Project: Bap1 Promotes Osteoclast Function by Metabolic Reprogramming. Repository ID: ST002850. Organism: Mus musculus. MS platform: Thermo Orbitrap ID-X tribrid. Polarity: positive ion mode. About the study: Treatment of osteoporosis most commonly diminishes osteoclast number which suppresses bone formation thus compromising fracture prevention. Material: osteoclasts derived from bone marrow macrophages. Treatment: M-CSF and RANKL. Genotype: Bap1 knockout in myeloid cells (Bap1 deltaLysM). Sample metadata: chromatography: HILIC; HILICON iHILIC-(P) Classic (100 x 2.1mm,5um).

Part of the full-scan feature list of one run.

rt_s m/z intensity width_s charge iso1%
578 115.087 2.1e5 8 - -
579 144.982 3.6e5 23 - -
579 146.980 1.6e5 10 - -
583 137.071 3.3e5 10 1 5
585 131.112 1.8e5 8 - -
587 115.087 2.4e5 25 - -
589 122.097 4.8e5 17 - -
589 92.037 2.7e5 21 - -
589 123.055 2.4e5 15 1 7
593 130.106 4.9e5 11 - -
595 88.087 3.9e5 11 1 3
598 130.109 2.9e7 13 1 5
598 113.082 8.5e5 17 1 3
598 131.106 5.6e5 19 1 4
598 88.087 5.2e5 19 1 3
598 85.051 3.1e5 13 1 3
600 130.107 1.3e6 15 1 5
604 144.982 3.1e5 6 - -
608 98.071 2.5e5 32 - -
610 122.097 5.4e5 25 - -
612 131.112 4.0e5 8 - -
617 257.933 6.0e5 11 - -
619 144.982 3.1e5 21 - -
621 92.037 2.5e5 34 - -
625 92.037 2.0e5 15 - -
625 147.113 2.0e5 6 1 7
627 130.109 5.3e5 13 - -
627 176.971 3.7e5 23 - -
627 92.037 2.2e5 12 - -
629 147.113 3.0e5 8 1 4
629 115.087 1.9e5 23 - -
629 138.091 1.8e5 44 - -
635 144.982 3.1e5 36 - -
635 98.071 2.6e5 31 - -
640 175.119 1.9e6 6 1 0
644 175.119 3.2e6 10 1 0
644 98.071 2.6e5 29 - -
644 176.122 1.9e5 11 1 2
646 144.982 2.6e5 10 - -
652 176.971 3.9e5 21 - -
